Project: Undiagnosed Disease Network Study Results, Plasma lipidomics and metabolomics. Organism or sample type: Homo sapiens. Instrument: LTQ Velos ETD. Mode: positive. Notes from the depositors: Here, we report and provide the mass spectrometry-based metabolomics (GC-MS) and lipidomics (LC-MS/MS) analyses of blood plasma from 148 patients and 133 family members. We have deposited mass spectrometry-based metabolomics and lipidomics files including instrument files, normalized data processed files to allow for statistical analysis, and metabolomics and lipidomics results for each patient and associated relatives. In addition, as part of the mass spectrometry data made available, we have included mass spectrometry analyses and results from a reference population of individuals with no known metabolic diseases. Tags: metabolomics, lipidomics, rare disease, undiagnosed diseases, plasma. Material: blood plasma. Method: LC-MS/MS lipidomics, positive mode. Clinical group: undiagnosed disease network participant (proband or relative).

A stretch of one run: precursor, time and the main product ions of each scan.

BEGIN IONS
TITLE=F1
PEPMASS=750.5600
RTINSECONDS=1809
733.5360 79
732.5488 100
731.8274 23
723.4067 16
715.9230 30
714.4919 20
713.3752 21
693.4252 17
692.3472 90
691.3793 68
690.3660 48
689.7053 16
687.3784 22
678.1224 17
676.5885 27
675.4673 12
673.4492 37
665.2073 49
663.5123 39
630.5932 17
620.2885 30
615.2385 45
614.3350 32
609.3583 16
607.3947 15
604.1705 13
572.9329 15
529.5434 13
518.3546 14
510.4996 12
508.4127 14
485.3323 14
437.0586 18
407.4583 14
390.3640 16
192.1896 12
END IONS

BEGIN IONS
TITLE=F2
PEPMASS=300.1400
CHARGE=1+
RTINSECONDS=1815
283.2644 100
282.1570 46
271.8603 13
243.0650 8
242.1201 10
240.1010 18
234.1880 12
212.0432 12
207.7979 5
194.1599 12
182.0435 8
170.9409 5
158.9206 15
135.1300 12
114.0743 13
112.9729 4
76.9502 18
END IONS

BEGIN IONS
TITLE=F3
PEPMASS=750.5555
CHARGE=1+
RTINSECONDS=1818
733.5603 43
732.5699 100
731.8403 52
716.6526 19
715.4467 27
714.2916 42
705.4966 13
704.5568 19
692.4024 73
691.5009 29
690.5210 64
689.5109 19
665.0143 48
663.4796 40
662.5428 19
638.8171 16
634.5201 14
626.5273 16
620.3410 17
615.0931 34
614.0337 21
606.2396 13
576.4250 15
562.4722 18
505.3012 15
504.1682 13
491.5242 11
478.6756 12
460.9737 23
459.4131 12
414.1656 12
390.2445 21
370.0906 14
322.2237 13
321.2670 22
254.9225 14
END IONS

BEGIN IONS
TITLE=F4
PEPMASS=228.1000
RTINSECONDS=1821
211.1412 68
210.1192 100
209.1990 10
200.0645 9
197.0975 5
192.2038 39
188.1048 10
186.9498 27
186.0609 34
183.1981 13
182.1972 27
170.1025 58
169.0778 39
167.9286 48
165.0079 9
157.0074 4
152.0963 9
150.9752 4
140.1591 5
139.0837 7
133.8798 9
127.1271 7
111.1385 13
110.0360 5
98.0549 20
58.9587 6
END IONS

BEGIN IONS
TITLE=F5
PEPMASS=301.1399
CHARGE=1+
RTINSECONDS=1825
289.1087 10
283.9483 20
283.1145 83
273.0303 9
259.1647 21
255.0679 6
253.3063 43
245.0693 100
243.0954 8
241.1400 66
240.2688 49
239.0218 24
213.0546 20
205.1318 11
202.9963 16
196.2266 22
189.0256 20
183.2248 9
171.0302 10
167.1298 11
165.0659 12
163.0242 18
155.0947 16
136.9054 13
109.0610 14
END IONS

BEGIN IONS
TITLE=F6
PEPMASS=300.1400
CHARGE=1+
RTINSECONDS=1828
283.2097 56
282.1818 100
254.2325 13
242.2148 44
240.0013 49
239.1757 8
219.1188 12
215.0352 11
198.1338 22
185.9810 8
161.0852 24
136.9669 5
128.0609 6
97.1001 9
END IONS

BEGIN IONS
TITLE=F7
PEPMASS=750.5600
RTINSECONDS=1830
741.7203 16
733.6440 64
732.4645 100
731.6726 61
723.3971 29
719.9877 29
715.5956 44
705.8929 29
704.4353 36
693.3483 17
692.4349 96
691.3322 43
690.3804 81
687.6761 17
681.7272 16
676.7066 23
665.0649 69
663.7596 21
663.0209 28
629.7955 19
626.4981 22
625.7300 16
620.3231 29
618.3957 17
614.8888 22
607.0870 17
589.2863 16
558.3444 17
492.9676 16
490.2003 17
479.3461 17
415.2328 15
369.0808 18
304.1584 25
303.1395 39
184.0606 16
END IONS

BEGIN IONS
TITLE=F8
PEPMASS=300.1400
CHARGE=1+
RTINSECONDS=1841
283.2702 96
282.1678 100
272.1452 37
255.2836 57
245.0165 21
243.2738 21
241.2885 76
237.2309 9
189.0353 28
177.1705 28
100.1229 6
81.0095 17
END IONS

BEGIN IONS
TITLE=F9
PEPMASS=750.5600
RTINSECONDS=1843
733.6063 47
732.8506 100
731.9953 71
715.5075 37
714.3547 43
692.9882 16
692.2781 94
691.3753 22
690.3760 58
687.5303 17
676.5587 14
666.0330 20
665.3030 44
663.4792 59
662.7076 15
655.5233 15
637.0032 14
634.2566 22
632.0507 24
626.4340 31
618.4230 22
614.0844 43
609.5822 33
606.5111 15
605.3366 19
564.6339 16
562.4652 21
561.3962 21
537.1336 22
528.6297 20
447.2785 18
443.2469 16
420.2010 14
416.2499 15
371.1062 18
369.3378 18
END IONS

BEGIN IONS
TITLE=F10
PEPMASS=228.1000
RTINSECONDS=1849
211.8685 5
211.2130 58
210.2419 100
208.2006 5
205.1400 8
194.1825 5
193.1641 41
187.9270 8
187.0515 14
186.1896 26
182.1172 33
175.1823 7
171.9340 14
170.1094 49
169.1928 30
168.0153 64
165.0270 21
163.1354 13
155.1667 4
152.0931 6
142.1137 5
140.0094 4
134.0141 7
128.1220 8
125.0118 7
114.1031 6
113.0714 9
112.1343 13
END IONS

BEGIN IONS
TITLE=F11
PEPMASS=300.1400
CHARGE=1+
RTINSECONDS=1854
283.0669 70
282.1235 100
265.2707 5
258.2570 16
244.9919 14
240.0157 13
239.0397 42
219.2105 5
212.0928 14
201.1957 40
179.9129 6
170.9187 14
163.0737 19
137.0079 6
111.0647 20
99.0930 11
77.0169 17
END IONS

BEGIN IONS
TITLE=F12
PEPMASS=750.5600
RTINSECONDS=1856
741.8292 11
733.5870 59
732.6260 96
731.5459 37
723.5641 12
716.5479 16
715.6087 13
714.6472 17
705.1737 12
704.2173 13
696.4131 10
693.3963 18
692.3904 100
691.2689 13
690.1882 50
687.6588 12
682.6173 10
673.6185 10
666.0555 14
665.3089 32
664.5411 12
663.3057 17
656.9675 12
650.5090 9
631.6872 17
620.4556 14
615.1806 13
614.3964 47
604.9332 20
561.5934 10
518.5260 15
451.5341 16
399.1018 10
381.2728 13
321.1396 9
229.0360 11
END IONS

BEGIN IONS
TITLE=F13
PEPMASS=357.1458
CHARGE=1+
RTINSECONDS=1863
348.8127 14
340.0265 19
339.2795 91
338.4168 11
325.1187 13
321.1874 18
315.1895 11
311.1021 29
309.2399 9
299.1906 14
298.1234 16
296.9931 47
289.0616 10
283.0439 100
271.1443 17
269.1251 46
267.1992 13
265.1421 31
253.1818 13
251.1192 15
247.2301 14
239.0015 12
231.2077 10
229.1852 9
225.0635 19
223.1345 10
209.1006 80
197.0725 29
181.0668 18
169.1421 11
167.0483 16
165.0651 15
136.9812 35
135.0851 12
123.0019 29
113.0468 16
END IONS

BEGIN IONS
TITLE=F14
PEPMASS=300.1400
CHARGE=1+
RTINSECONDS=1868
283.2047 100
282.1807 26
266.1630 65
265.1159 39
254.0553 62
244.0497 24
241.2796 68
240.2608 32
224.1853 32
214.2089 40
201.2422 29
200.1325 24
186.1307 14
168.0815 43
156.0921 91
150.1528 15
130.0079 19
128.0372 28
112.1029 16
END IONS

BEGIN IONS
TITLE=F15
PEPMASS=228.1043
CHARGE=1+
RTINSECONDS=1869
211.2010 72
210.1706 80
198.1941 5
192.1798 100
187.0361 48
186.1937 31
182.1993 32
175.1738 8
170.0771 62
169.1192 57
168.0980 61
158.1870 6
156.1109 4
154.1009 12
151.8114 5
142.1156 6
140.9601 5
140.0647 10
129.1541 7
126.0484 5
124.1062 14
123.0976 5
114.1461 10
112.0170 10
111.0321 8
110.1135 6
99.0230 7
97.0718 4
96.0608 12
82.0323 5
END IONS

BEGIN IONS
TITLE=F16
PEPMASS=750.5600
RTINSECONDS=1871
741.4687 46
733.5846 49
732.5563 100
731.5616 23
723.4553 11
715.4973 24
714.3806 14
707.6183 20
705.2983 14
692.2875 85
691.3335 34
690.2943 85
687.3698 13
676.5415 16
673.7164 21
672.4108 13
665.1839 55
663.4356 34
639.2120 11
636.1703 17
626.4213 12
620.5842 13
618.4434 14
615.2144 33
614.2651 21
609.4419 11
603.6544 11
597.3127 11
590.3831 11
557.1423 14
556.1443 12
537.4662 12
533.5367 13
478.0922 13
416.2846 11
331.0011 13
END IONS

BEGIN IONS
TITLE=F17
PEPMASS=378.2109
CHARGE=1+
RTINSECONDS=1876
360.2659 30
360.1927 25
360.1112 55
336.0742 23
318.2021 16
280.0573 62
279.0541 26
262.0462 100
261.0437 38
236.0670 24
187.8594 16
174.8661 18
121.8494 17
END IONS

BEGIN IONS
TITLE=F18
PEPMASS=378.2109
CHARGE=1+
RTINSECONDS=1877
361.1570 22
360.2129 100
355.1179 6
344.3221 7
343.3047 10
342.3034 16
335.9772 13
333.2238 6
332.2748 6
321.2555 10
320.2649 19
319.1939 24
318.0672 27
294.8486 6
292.9980 14
290.1794 10
289.3423 6
280.0774 6
277.9639 7
277.1806 7
266.1215 7
262.1101 6
248.2375 6
221.1634 9
220.0027 8
152.9901 8
142.0984 7
140.9786 18
121.0018 7
115.0960 16
111.0603 7
101.0703 10
99.0168 13
97.0709 16
95.1239 10
84.9640 8
END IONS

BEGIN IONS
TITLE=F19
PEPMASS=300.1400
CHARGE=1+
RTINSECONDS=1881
283.1791 20
282.1550 100
242.1111 22
241.1744 10
240.2494 47
237.2003 9
223.8117 7
218.1068 8
201.0064 24
199.0091 45
195.1835 9
182.9532 20
169.0032 18
167.1163 6
152.0467 31
142.0457 5
137.1631 14
114.1079 17
99.0709 8
END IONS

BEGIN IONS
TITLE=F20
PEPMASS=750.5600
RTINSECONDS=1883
733.5152 36
732.3268 100
720.5776 9
715.3674 37
714.1529 23
705.3675 15
704.4481 11
693.1434 10
692.4713 56
691.6591 22
690.5085 51
689.5914 12
688.6279 13
676.2786 21
665.4808 30
664.7425 12
663.4529 23
662.3984 12
646.2755 15
629.0933 12
626.5951 21
620.2326 8
615.1151 19
614.2138 38
611.6549 9
562.2498 9
551.3025 12
493.4182 11
490.4021 9
420.1673 9
416.2036 11
415.3412 11
390.2740 24
387.0154 14
311.1814 12
309.1777 19
END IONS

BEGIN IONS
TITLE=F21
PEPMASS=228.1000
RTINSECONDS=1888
211.1644 35
210.1257 100
200.2351 8
193.0500 20
192.2253 21
187.0758 38
183.0076 5
182.2361 12
170.0527 42
169.0530 21
168.0301 47
167.1544 7
142.0280 8
128.1448 5
121.0844 6
114.1125 9
110.1233 15
END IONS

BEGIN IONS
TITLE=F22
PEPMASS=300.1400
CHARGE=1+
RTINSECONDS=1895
283.1474 89
281.9970 72
265.1708 40
264.2081 13
257.0520 41
256.2532 13
245.1823 37
242.0909 20
240.9712 20
240.0980 100
238.2484 14
223.0941 4
214.1657 20
206.9662 13
201.0057 21
181.1569 32
167.9084 25
123.1050 7
106.0255 18
END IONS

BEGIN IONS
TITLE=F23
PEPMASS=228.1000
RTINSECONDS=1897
211.2679 62
210.1976 66
198.1753 8
193.1956 28
192.1816 39
187.9566 15
187.0166 36
186.0650 35
185.1741 6
184.1619 7
181.1519 6
175.1637 9
170.1035 100
169.2126 18
166.1036 13
165.0725 5
153.0349 7
142.0868 4
127.9855 13
123.1289 7
115.1218 17
97.1250 7
END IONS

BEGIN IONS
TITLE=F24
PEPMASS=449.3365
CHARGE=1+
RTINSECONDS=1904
449.3408 100
440.6950 21
439.9509 6
432.2611 23
431.3209 96
421.4331 4
413.3619 9
408.2939 12
405.3206 10
403.3056 8
392.4366 6
391.3333 21
390.2079 5
389.3061 56
387.3229 11
375.4044 12
373.3547 6
367.0447 7
362.2894 4
361.3826 24
349.4157 5
347.2285 7
337.2383 6
335.3043 10
331.3070 4
314.0129 4
300.2302 4
291.2766 6
221.2759 5
205.0881 4
178.9729 5
123.1658 4
END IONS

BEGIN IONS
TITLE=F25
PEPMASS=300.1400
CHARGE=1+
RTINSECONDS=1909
283.2201 96
282.3085 100
266.2428 9
264.3311 29
256.0350 19
255.1260 14
245.1924 13
241.0230 18
238.2095 8
218.9469 8
215.1912 11
212.0393 8
211.1735 12
210.0896 15
200.1783 6
186.2356 6
182.1965 7
154.0596 7
151.8712 16
123.1103 6
90.0920 12
END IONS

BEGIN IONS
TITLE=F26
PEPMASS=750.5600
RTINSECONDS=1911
733.8865 23
733.2750 56
732.4961 85
731.6064 13
723.5706 12
716.6623 18
715.5092 36
714.8304 35
706.5789 18
704.4054 13
693.1130 30
692.3167 100
691.1415 20
690.2906 49
687.5275 24
676.6039 16
665.3956 92
663.4088 56
633.8002 17
632.5685 12
626.6870 23
620.5215 30
619.7923 14
615.1393 34
614.3621 72
606.9186 28
597.6542 12
560.3495 15
559.5997 21
556.1027 12
517.5056 13
504.1822 22
416.2645 14
382.1528 12
327.1956 14
321.2739 13
END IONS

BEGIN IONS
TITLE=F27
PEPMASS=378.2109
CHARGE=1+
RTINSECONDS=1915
360.2794 67
360.1117 73
290.2538 45
280.0577 44
279.0530 66
262.0473 100
261.0437 46
236.0685 33
212.2547 30
158.8419 29
155.1080 26
123.0812 42
107.9762 27
99.0426 47
97.0638 36
95.8553 25
END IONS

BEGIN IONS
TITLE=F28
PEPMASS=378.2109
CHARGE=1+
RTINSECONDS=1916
361.1661 52
360.2229 100
350.3010 8
343.2267 17
342.2472 10
334.1891 17
332.3959 16
321.1758 9
320.2298 26
319.0953 32
318.2155 36
304.1567 9
293.0288 24
280.1891 9
276.3282 13
262.2191 10
250.2905 7
248.1000 20
247.1570 9
242.0877 18
195.1709 18
178.1484 9
169.2044 7
157.1055 8
140.0464 8
138.9636 9
138.1096 7
131.0575 7
122.9984 12
115.0608 20
113.0802 27
111.0723 14
109.0252 9
101.0517 10
99.1298 22
85.0842 8
END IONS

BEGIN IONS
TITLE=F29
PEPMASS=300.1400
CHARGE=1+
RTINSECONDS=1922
283.2244 41
282.1940 100
265.1594 36
258.2763 16
255.2365 22
245.2343 23
244.2735 6
240.9149 27
239.8887 29
227.0852 11
223.0784 11
215.0212 6
141.1245 7
136.9258 43
67.0610 28
END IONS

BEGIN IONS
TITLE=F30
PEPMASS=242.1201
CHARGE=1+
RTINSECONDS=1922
225.2165 29
224.0046 54
207.0838 12
206.1239 11
199.9690 14
198.0117 5
196.0522 9
194.9762 5
184.1101 12
183.0889 17
181.9410 100
181.1333 6
178.8618 8
172.1067 4
168.9856 7
165.0776 7
112.0624 7
END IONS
